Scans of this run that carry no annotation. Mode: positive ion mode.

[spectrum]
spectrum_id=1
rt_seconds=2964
#1 734.0 4
#2 734.3 10
#3 734.6 17
#4 734.9 17
#5 735.4 7
#6 735.6 7
#7 735.9 8
#8 760.8 100
#9 761.6 44
#10 761.9 43
#11 762.5 12
#12 762.9 12
#13 786.9 72
#14 787.8 36
#15 788.8 10
#16 810.6 4
#17 810.9 5

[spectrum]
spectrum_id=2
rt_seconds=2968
#1 734.4 13
#2 734.6 16
#3 735.0 16
#4 735.5 6
#5 735.7 6
#6 735.9 7
#7 760.0 21
#8 760.8 100
#9 761.8 43
#10 762.7 11
#11 762.9 10
#12 786.8 77
#13 787.5 36
#14 787.7 37
#15 788.0 39
#16 788.6 9
#17 788.9 9
#18 789.1 7

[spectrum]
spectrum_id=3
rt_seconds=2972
#1 731.6 6
#2 734.5 16
#3 734.9 18
#4 735.3 8
#5 735.6 7
#6 735.8 8
#7 760.8 100
#8 761.6 36
#9 762.1 34
#10 762.8 11
#11 763.0 9
#12 786.6 80
#13 787.0 84
#14 787.5 36
#15 787.9 40
#16 788.5 13
#17 788.9 12
#18 813.1 7

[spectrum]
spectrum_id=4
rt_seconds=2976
#1 731.8 9
#2 732.0 9
#3 732.9 11
#4 734.7 20
#5 735.2 10
#6 735.4 11
#7 760.1 33
#8 760.8 99
#9 761.6 48
#10 761.9 44
#11 762.1 33
#12 762.9 10
#13 786.1 23
#14 786.8 100
#15 787.8 50
#16 788.8 13
#17 812.6 11
#18 812.9 11

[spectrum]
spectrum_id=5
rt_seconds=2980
#1 731.8 17
#2 732.9 14
#3 734.5 17
#4 735.0 18
#5 760.0 21
#6 760.8 100
#7 761.6 44
#8 761.8 53
#9 762.0 38
#10 762.5 13
#11 786.1 29
#12 786.6 92
#13 786.9 94
#14 787.3 61
#15 787.6 49
#16 788.0 43
#17 788.4 17
#18 812.8 20

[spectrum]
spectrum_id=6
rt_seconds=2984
#1 731.6 18
#2 731.9 16
#3 732.6 15
#4 732.8 15
#5 734.7 21
#6 759.9 17
#7 760.5 76
#8 760.9 92
#9 761.5 49
#10 761.7 47
#11 762.0 34
#12 762.3 19
#13 786.6 96
#14 787.0 100
#15 787.5 41
#16 787.9 55
#17 812.7 23
#18 813.0 24

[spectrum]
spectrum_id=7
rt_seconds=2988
#1 731.7 22
#2 731.9 19
#3 732.8 15
#4 734.9 20
#5 760.1 30
#6 760.4 63
#7 760.9 100
#8 761.9 43
#9 786.3 46
#10 786.7 97
#11 787.0 97
#12 787.4 42
#13 787.7 45
#14 788.1 34
#15 794.8 14
#16 812.4 17
#17 812.8 24
#18 813.2 16

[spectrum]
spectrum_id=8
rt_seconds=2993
#1 731.6 13
#2 731.9 14
#3 734.7 15
#4 734.9 15
#5 760.1 32
#6 760.8 84
#7 761.5 33
#8 761.9 39
#9 786.2 29
#10 786.6 90
#11 787.0 100
#12 787.4 44
#13 787.9 44
#14 788.8 14
#15 794.9 17
#16 812.5 16
#17 812.8 19
#18 813.0 26

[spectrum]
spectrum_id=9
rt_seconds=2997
#1 732.0 14
#2 732.8 34
#3 760.2 29
#4 760.5 64
#5 761.0 72
#6 761.8 30
#7 762.0 38
#8 786.8 100
#9 787.3 47
#10 787.6 36
#11 787.8 37
#12 788.0 32
#13 788.2 28
#14 794.6 14
#15 794.9 18
#16 812.6 18
#17 812.9 17
#18 813.2 16

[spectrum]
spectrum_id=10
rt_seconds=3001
#1 732.0 14
#2 760.0 15
#3 760.8 70
#4 761.2 52
#5 761.5 30
#6 761.8 39
#7 762.1 23
#8 786.7 100
#9 787.1 92
#10 787.5 43
#11 787.7 45
#12 788.1 32
#13 788.4 16
#14 794.7 19
#15 795.0 23
#16 812.6 14
#17 812.8 18
#18 813.0 20

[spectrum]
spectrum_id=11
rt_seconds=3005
#1 760.1 21
#2 760.3 33
#3 760.8 78
#4 761.5 39
#5 761.9 39
#6 786.7 100
#7 787.2 90
#8 787.5 43
#9 787.8 41
#10 788.1 39
#11 788.4 15
#12 794.4 12
#13 794.6 17
#14 794.9 25
#15 795.1 14
#16 812.5 12
#17 812.7 17
#18 813.2 13

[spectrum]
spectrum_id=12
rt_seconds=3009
#1 734.9 15
#2 760.1 18
#3 760.4 40
#4 760.8 82
#5 761.4 24
#6 761.6 26
#7 761.9 28
#8 762.2 16
#9 785.9 13
#10 786.8 100
#11 787.6 54
#12 787.8 51
#13 788.0 33
#14 788.5 16
#15 788.7 14
#16 794.8 14
#17 812.7 16
#18 813.0 15

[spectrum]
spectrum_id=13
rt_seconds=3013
#1 732.7 9
#2 734.6 11
#3 748.9 9
#4 760.0 15
#5 760.4 41
#6 760.8 57
#7 761.2 39
#8 761.4 24
#9 761.8 23
#10 762.0 24
#11 762.3 13
#12 786.0 16
#13 786.8 100
#14 787.4 37
#15 787.8 39
#16 788.2 25
#17 812.6 9
#18 812.8 18

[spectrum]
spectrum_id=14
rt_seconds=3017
#1 748.8 14
#2 759.9 15
#3 760.8 100
#4 761.6 31
#5 761.9 26
#6 762.1 22
#7 762.3 11
#8 786.1 27
#9 786.6 84
#10 787.0 89
#11 787.6 43
#12 788.0 39
#13 788.5 17
#14 788.9 14
#15 812.5 17
#16 812.8 25
#17 813.2 12
#18 813.9 12

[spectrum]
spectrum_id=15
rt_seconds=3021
#1 734.8 16
#2 748.7 14
#3 760.1 26
#4 760.5 65
#5 760.8 78
#6 761.0 62
#7 761.4 32
#8 761.8 36
#9 762.0 25
#10 762.2 19
#11 786.7 100
#12 787.1 70
#13 787.4 42
#14 787.6 40
#15 787.9 53
#16 788.9 18
#17 812.5 14
#18 812.9 23

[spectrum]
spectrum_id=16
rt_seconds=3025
#1 734.9 17
#2 760.5 48
#3 760.7 61
#4 761.0 76
#5 761.5 26
#6 761.7 55
#7 762.0 32
#8 762.8 17
#9 774.7 15
#10 786.0 20
#11 786.5 62
#12 786.9 100
#13 787.7 48
#14 788.1 32
#15 796.6 18
#16 796.8 18
#17 812.5 21
#18 812.7 30

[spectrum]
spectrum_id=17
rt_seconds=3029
#1 760.2 28
#2 760.4 42
#3 760.7 79
#4 760.8 87
#5 761.2 49
#6 761.4 45
#7 761.8 25
#8 762.1 26
#9 786.3 43
#10 786.5 74
#11 786.8 100
#12 787.1 81
#13 787.3 51
#14 787.5 49
#15 787.9 57
#16 797.2 23
#17 812.7 32
#18 813.0 28

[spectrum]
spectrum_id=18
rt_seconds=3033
#1 760.2 19
#2 760.6 53
#3 760.8 62
#4 761.1 38
#5 761.4 31
#6 761.8 30
#7 770.6 19
#8 770.9 19
#9 786.4 34
#10 786.9 100
#11 787.6 44
#12 787.8 45
#13 788.1 22
#14 788.3 20
#15 796.6 25
#16 797.0 22
#17 812.8 30
#18 813.2 19

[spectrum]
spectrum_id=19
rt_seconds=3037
#1 760.5 38
#2 760.9 48
#3 761.7 27
#4 761.9 25
#5 770.7 25
#6 771.0 27
#7 774.9 23
#8 786.2 25
#9 786.8 100
#10 787.2 71
#11 787.5 44
#12 787.8 29
#13 788.0 35
#14 796.6 29
#15 796.8 31
#16 797.0 38
#17 812.7 42
#18 812.9 52

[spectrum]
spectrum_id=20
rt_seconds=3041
#1 760.6 46
#2 760.9 65
#3 761.5 29
#4 762.0 23
#5 770.5 29
#6 770.8 52
#7 771.0 35
#8 771.2 23
#9 786.6 98
#10 786.9 100
#11 787.2 69
#12 787.6 52
#13 787.8 31
#14 788.0 38
#15 796.8 27
#16 812.7 38
#17 812.9 54
#18 813.2 25

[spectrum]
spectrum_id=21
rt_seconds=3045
#1 760.3 40
#2 760.6 46
#3 760.8 46
#4 761.1 80
#5 761.8 34
#6 762.0 40
#7 770.5 43
#8 770.9 57
#9 786.5 66
#10 787.0 71
#11 788.0 40
#12 796.9 57
#13 812.4 49
#14 812.6 46
#15 812.8 100
#16 813.1 71
#17 813.6 37
#18 813.8 40

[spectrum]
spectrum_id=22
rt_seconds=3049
#1 744.6 47
#2 760.6 67
#3 760.9 63
#4 770.6 87
#5 770.9 60
#6 771.2 50
#7 771.8 57
#8 786.8 83
#9 787.1 80
#10 796.8 63
#11 801.0 47
#12 812.4 60
#13 812.6 73
#14 812.8 97
#15 813.0 100
#16 813.3 57
#17 813.5 57
#18 813.9 63

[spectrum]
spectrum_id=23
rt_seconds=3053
#1 744.7 38
#2 745.1 50
#3 760.5 40
#4 760.8 48
#5 761.0 48
#6 770.5 50
#7 770.7 48
#8 771.0 36
#9 774.6 36
#10 774.9 45
#11 775.1 43
#12 786.7 60
#13 786.9 50
#14 787.1 40
#15 796.8 48
#16 812.5 67
#17 812.9 100
#18 813.8 38

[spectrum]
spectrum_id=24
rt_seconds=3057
#1 744.4 57
#2 744.8 88
#3 745.1 50
#4 760.5 40
#5 760.8 48
#6 770.5 43
#7 770.8 48
#8 771.1 50
#9 774.3 40
#10 774.5 40
#11 774.8 67
#12 775.1 40
#13 800.8 40
#14 812.4 55
#15 812.7 86
#16 813.0 100
#17 813.4 57
#18 814.0 48

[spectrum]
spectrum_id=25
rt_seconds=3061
#1 718.7 59
#2 719.0 52
#3 744.7 74
#4 744.9 76
#5 745.2 43
#6 745.5 46
#7 760.9 37
#8 770.5 39
#9 770.7 39
#10 770.9 57
#11 774.8 63
#12 800.8 41
#13 812.6 83
#14 812.9 100
#15 813.1 70
#16 813.3 54
#17 813.6 41
#18 814.0 41

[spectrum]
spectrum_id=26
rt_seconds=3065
#1 718.7 73
#2 719.0 67
#3 744.4 60
#4 744.8 98
#5 745.2 73
#6 745.7 49
#7 745.9 60
#8 770.9 47
#9 774.5 67
#10 774.9 73
#11 775.1 67
#12 775.3 56
#13 776.0 47
#14 786.8 42
#15 812.4 47
#16 812.7 100
#17 813.0 76
#18 813.6 49

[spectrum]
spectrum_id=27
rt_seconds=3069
#1 718.5 51
#2 718.9 74
#3 744.5 87
#4 744.7 83
#5 744.9 92
#6 745.1 77
#7 745.7 60
#8 746.1 36
#9 746.5 57
#10 746.7 57
#11 747.0 51
#12 747.5 38
#13 760.8 38
#14 770.8 40
#15 774.8 100
#16 801.1 40
#17 812.9 79
#18 814.0 40

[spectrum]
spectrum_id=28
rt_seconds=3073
#1 718.6 53
#2 718.9 55
#3 744.6 55
#4 744.8 62
#5 745.1 48
#6 745.3 47
#7 746.4 76
#8 746.6 69
#9 746.9 100
#10 747.2 62
#11 747.9 40
#12 760.7 40
#13 774.7 83
#14 775.0 66
#15 775.2 53
#16 775.8 48
#17 812.6 57
#18 812.9 55

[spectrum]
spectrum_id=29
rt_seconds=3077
#1 718.8 30
#2 744.6 30
#3 745.0 33
#4 745.8 25
#5 746.1 40
#6 746.6 100
#7 746.9 95
#8 747.2 65
#9 747.5 42
#10 747.7 54
#11 747.9 41
#12 748.7 28
#13 774.6 43
#14 774.8 38
#15 775.0 36
#16 775.3 28
#17 812.8 24
#18 813.0 27

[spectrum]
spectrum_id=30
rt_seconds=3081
#1 718.8 13
#2 744.6 15
#3 744.8 16
#4 746.4 80
#5 746.9 100
#6 747.4 52
#7 747.7 43
#8 748.0 49
#9 748.5 16
#10 748.8 17
#11 772.5 16
#12 772.7 15
#13 772.8 17
#14 774.4 18
#15 774.6 20
#16 774.8 25
#17 775.1 16
#18 775.6 14

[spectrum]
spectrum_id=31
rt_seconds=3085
#1 745.8 10
#2 746.0 21
#3 746.3 38
#4 746.9 100
#5 747.5 40
#6 747.7 37
#7 747.9 38
#8 748.2 25
#9 748.5 12
#10 748.7 15
#11 748.9 17
#12 772.4 14
#13 772.6 14
#14 772.8 19
#15 773.2 15
#16 774.1 10
#17 774.6 12
#18 774.8 10

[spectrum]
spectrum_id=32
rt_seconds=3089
#1 720.9 17
#2 721.5 6
#3 721.7 7
#4 746.6 100
#5 747.0 96
#6 747.6 45
#7 747.9 51
#8 748.5 14
#9 748.8 15
#10 749.1 8
#11 772.6 20
#12 772.8 19
#13 773.1 15
#14 773.4 8
#15 773.7 9
#16 774.0 8
#17 774.6 7
#18 775.1 7

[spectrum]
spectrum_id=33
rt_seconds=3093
#1 720.6 14
#2 721.0 16
#3 721.4 6
#4 721.6 8
#5 721.8 8
#6 722.0 7
#7 746.8 100
#8 747.9 45
#9 748.8 9
#10 749.1 9
#11 772.8 18
#12 773.5 8
#13 773.7 9
#14 773.9 9
#15 774.1 8
#16 774.3 4
#17 774.6 7
#18 775.1 5

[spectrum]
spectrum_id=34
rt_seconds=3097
#1 720.6 22
#2 721.0 26
#3 721.5 11
#4 722.0 9
#5 722.4 5
#6 746.2 34
#7 746.8 100
#8 747.7 40
#9 748.0 41
#10 748.8 9
#11 749.2 6
#12 772.7 25
#13 773.0 19
#14 773.5 10
#15 773.7 10
#16 773.9 8
#17 774.2 7
#18 774.9 6

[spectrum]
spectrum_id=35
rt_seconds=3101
#1 720.4 17
#2 720.6 23
#3 720.8 26
#4 721.0 24
#5 721.5 12
#6 721.9 13
#7 722.8 5
#8 746.8 100
#9 747.6 38
#10 747.9 42
#11 748.7 12
#12 749.1 9
#13 772.0 5
#14 772.6 21
#15 773.0 19
#16 773.6 12
#17 773.8 7
#18 774.0 8

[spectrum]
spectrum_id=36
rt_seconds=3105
#1 720.9 33
#2 721.6 14
#3 721.9 14
#4 722.3 4
#5 722.5 5
#6 722.8 4
#7 745.7 4
#8 746.8 100
#9 747.5 39
#10 747.9 42
#11 748.8 13
#12 771.9 4
#13 772.5 20
#14 773.0 21
#15 773.7 13
#16 774.3 6
#17 774.5 4
#18 797.0 4

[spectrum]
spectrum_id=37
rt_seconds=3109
#1 720.8 40
#2 721.6 15
#3 721.9 17
#4 722.6 4
#5 722.8 4
#6 746.8 100
#7 747.8 49
#8 748.5 14
#9 748.8 12
#10 749.1 9
#11 749.4 4
#12 772.0 6
#13 772.6 20
#14 773.0 22
#15 773.6 10
#16 774.0 10
#17 774.5 5
#18 774.9 4

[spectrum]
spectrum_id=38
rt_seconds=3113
#1 720.5 33
#2 720.9 39
#3 721.6 18
#4 722.0 16
#5 722.6 4
#6 722.8 4
#7 746.9 100
#8 747.6 42
#9 747.9 41
#10 748.4 16
#11 748.8 59
#12 749.2 7
#13 772.2 9
#14 772.8 22
#15 773.5 10
#16 773.9 10
#17 774.6 4
#18 775.0 4

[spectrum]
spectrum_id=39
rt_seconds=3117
#1 720.2 11
#2 720.7 34
#3 721.0 36
#4 721.5 14
#5 721.7 17
#6 721.9 17
#7 746.6 94
#8 747.0 100
#9 747.4 47
#10 747.8 45
#11 748.6 14
#12 748.8 12
#13 749.0 10
#14 772.5 16
#15 773.0 22
#16 773.5 9
#17 773.8 9
#18 774.0 9

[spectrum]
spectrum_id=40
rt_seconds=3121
#1 720.5 31
#2 720.8 35
#3 721.0 33
#4 721.4 16
#5 721.9 17
#6 746.2 31
#7 746.5 77
#8 746.7 89
#9 746.9 100
#10 747.4 42
#11 747.8 51
#12 748.4 15
#13 748.7 11
#14 772.2 11
#15 772.6 20
#16 773.0 23
#17 773.4 13
#18 812.9 15

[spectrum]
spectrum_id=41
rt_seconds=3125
#1 720.1 12
#2 720.5 31
#3 720.8 40
#4 721.3 23
#5 721.8 12
#6 722.1 11
#7 746.0 18
#8 746.3 49
#9 746.8 100
#10 747.6 36
#11 747.8 42
#12 748.0 36
#13 748.3 21
#14 748.8 10
#15 749.0 10
#16 772.9 19
#17 812.6 17
#18 812.9 28

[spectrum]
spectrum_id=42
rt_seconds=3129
#1 720.6 35
#2 720.9 39
#3 721.6 17
#4 721.8 16
#5 722.0 14
#6 746.8 100
#7 747.4 49
#8 747.6 42
#9 747.8 43
#10 748.2 27
#11 772.6 20
#12 772.9 21
#13 773.1 17
#14 773.9 20
#15 812.6 24
#16 813.0 28
#17 813.6 13
#18 813.8 14

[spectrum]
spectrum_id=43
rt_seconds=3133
#1 720.1 17
#2 720.7 33
#3 721.4 15
#4 721.8 15
#5 746.8 100
#6 747.5 40
#7 747.8 42
#8 748.0 33
#9 748.3 19
#10 748.5 15
#11 772.6 17
#12 772.9 30
#13 812.5 38
#14 812.8 40
#15 813.1 34
#16 813.4 16
#17 813.9 21
#18 814.1 18

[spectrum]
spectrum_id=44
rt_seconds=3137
#1 720.7 41
#2 721.1 34
#3 721.9 23
#4 746.3 61
#5 746.6 99
#6 747.0 100
#7 747.3 51
#8 747.7 54
#9 747.9 41
#10 772.6 34
#11 772.8 34
#12 773.0 34
#13 773.6 21
#14 812.7 72
#15 813.0 44
#16 813.3 34
#17 813.7 28
#18 813.9 25

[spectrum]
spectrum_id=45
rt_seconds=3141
#1 720.8 38
#2 721.1 25
#3 746.1 32
#4 746.7 84
#5 747.0 100
#6 747.5 51
#7 747.9 49
#8 748.9 16
#9 772.4 19
#10 772.6 29
#11 772.8 38
#12 773.0 36
#13 773.3 25
#14 773.6 17
#15 773.9 25
#16 812.5 35
#17 813.0 40
#18 813.7 29

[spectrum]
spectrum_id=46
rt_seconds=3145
#1 720.5 18
#2 720.8 38
#3 721.1 26
#4 746.1 28
#5 746.4 57
#6 746.9 100
#7 747.6 33
#8 747.8 49
#9 748.3 23
#10 772.5 20
#11 772.7 25
#12 773.0 43
#13 773.3 20
#14 774.0 23
#15 812.6 33
#16 812.9 46
#17 813.2 34
#18 813.6 18

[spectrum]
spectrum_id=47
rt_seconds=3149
#1 720.5 24
#2 720.9 33
#3 746.3 36
#4 746.5 60
#5 746.8 84
#6 747.0 100
#7 747.7 40
#8 748.0 33
#9 772.5 24
#10 772.8 31
#11 773.1 35
#12 773.6 20
#13 773.9 20
#14 774.2 20
#15 812.6 27
#16 812.8 27
#17 813.0 45
#18 813.8 27

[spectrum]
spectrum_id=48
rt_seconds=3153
#1 720.8 31
#2 720.9 43
#3 746.1 40
#4 746.5 77
#5 746.8 100
#6 747.1 94
#7 747.4 86
#8 747.9 46
#9 748.1 54
#10 772.6 40
#11 772.9 46
#12 773.1 51
#13 773.7 31
#14 788.8 40
#15 812.6 31
#16 814.9 51
#17 815.1 46
#18 815.8 43

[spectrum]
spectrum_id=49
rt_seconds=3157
#1 746.4 49
#2 746.5 100
#3 747.0 80
#4 747.4 39
#5 747.6 46
#6 747.9 51
#7 772.5 46
#8 772.8 59
#9 773.0 49
#10 773.9 41
#11 788.4 37
#12 788.7 76
#13 789.0 80
#14 789.6 39
#15 789.9 59
#16 814.5 44
#17 814.8 66
#18 815.1 44

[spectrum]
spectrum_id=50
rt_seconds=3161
#1 746.7 58
#2 747.0 65
#3 747.4 35
#4 747.6 35
#5 747.8 29
#6 772.8 35
#7 773.2 31
#8 788.9 100
#9 789.7 60
#10 790.0 51
#11 790.2 49
#12 814.3 33
#13 814.5 62
#14 814.8 67
#15 815.1 49
#16 815.3 31
#17 815.6 27
#18 815.9 29

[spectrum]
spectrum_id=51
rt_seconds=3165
#1 746.6 23
#2 746.9 23
#3 747.2 16
#4 747.9 17
#5 772.7 16
#6 788.8 100
#7 789.4 45
#8 789.7 49
#9 790.0 47
#10 790.5 16
#11 814.2 18
#12 814.5 36
#13 814.6 37
#14 814.9 49
#15 815.1 43
#16 815.4 23
#17 815.6 21
#18 815.9 31

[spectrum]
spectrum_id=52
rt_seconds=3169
#1 746.6 11
#2 746.8 13
#3 747.1 10
#4 772.9 10
#5 788.6 100
#6 789.0 90
#7 789.6 51
#8 789.8 55
#9 790.1 40
#10 790.6 15
#11 790.8 13
#12 791.0 10
#13 814.1 11
#14 814.3 18
#15 814.5 26
#16 814.9 42
#17 815.8 20
#18 816.2 11

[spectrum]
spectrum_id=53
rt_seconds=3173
#1 746.5 7
#2 746.7 7
#3 746.9 8
#4 762.5 9
#5 763.0 12
#6 763.5 7
#7 788.8 100
#8 789.8 48
#9 790.6 11
#10 790.8 14
#11 791.1 9
#12 814.5 21
#13 814.7 26
#14 815.0 27
#15 815.4 16
#16 815.8 18
#17 816.2 12
#18 816.7 5

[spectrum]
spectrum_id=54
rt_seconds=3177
#1 746.7 5
#2 762.1 4
#3 762.8 15
#4 763.5 6
#5 763.7 6
#6 764.0 7
#7 788.9 100
#8 789.5 46
#9 789.9 44
#10 790.5 12
#11 790.7 11
#12 791.0 11
#13 791.4 4
#14 814.7 27
#15 815.1 21
#16 815.6 10
#17 815.9 12
#18 816.6 5

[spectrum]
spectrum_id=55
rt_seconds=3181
#1 746.8 4
#2 762.1 4
#3 762.5 15
#4 762.9 16
#5 763.7 7
#6 763.9 6
#7 764.3 4
#8 788.8 100
#9 789.8 48
#10 790.8 12
#11 791.2 6
#12 791.4 5
#13 814.3 7
#14 814.6 12
#15 814.8 16
#16 815.1 17
#17 815.5 10
#18 816.0 8

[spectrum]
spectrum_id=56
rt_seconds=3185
#1 762.7 18
#2 763.1 16
#3 763.8 8
#4 788.9 100
#5 789.8 48
#6 790.5 13
#7 790.8 13
#8 814.2 4
#9 814.6 11
#10 814.8 11
#11 815.0 13
#12 815.5 6
#13 815.9 6

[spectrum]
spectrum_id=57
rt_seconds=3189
#1 762.1 5
#2 762.8 19
#3 763.5 9
#4 763.7 8
#5 764.0 8
#6 788.5 84
#7 789.0 100
#8 789.5 45
#9 789.9 46
#10 791.0 12
#11 814.2 3
#12 814.4 4
#13 814.7 8
#14 814.9 9
#15 815.1 7
#16 815.5 5
#17 815.9 4

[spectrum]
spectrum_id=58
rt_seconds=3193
#1 762.1 3
#2 762.5 10
#3 762.8 14
#4 763.3 10
#5 763.6 7
#6 763.9 8
#7 788.6 90
#8 789.0 100
#9 789.6 44
#10 790.0 43
#11 790.5 13
#12 790.9 12
#13 814.4 5
#14 814.8 8
#15 815.1 6
#16 815.7 3
#17 816.0 4

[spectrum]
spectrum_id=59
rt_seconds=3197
#1 762.3 10
#2 762.5 13
#3 762.7 16
#4 763.0 16
#5 763.5 8
#6 764.0 8
#7 788.6 91
#8 789.0 100
#9 789.6 46
#10 789.9 50
#11 790.8 13
#12 791.1 8
#13 791.4 3
#14 791.6 3
#15 814.8 7
#16 815.5 4
#17 815.7 4
#18 815.9 3

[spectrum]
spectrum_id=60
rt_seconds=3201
#1 762.6 14
#2 762.8 17
#3 763.5 7
#4 763.9 5
#5 788.0 22
#6 788.8 100
#7 789.6 47
#8 790.0 43
#9 790.6 12
#10 790.9 12
#11 791.6 3
#12 814.5 6
#13 814.8 7
#14 815.3 5
#15 815.8 3

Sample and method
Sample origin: Mus musculus
Acquired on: ABI Sciex 4000 QTrap
Method: reversed phase, PC detection
Material: cultured mouse embryonic fibroblasts
This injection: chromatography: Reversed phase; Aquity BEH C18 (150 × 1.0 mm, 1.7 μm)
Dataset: Lipidomics study of the cells defective in peroxisome division
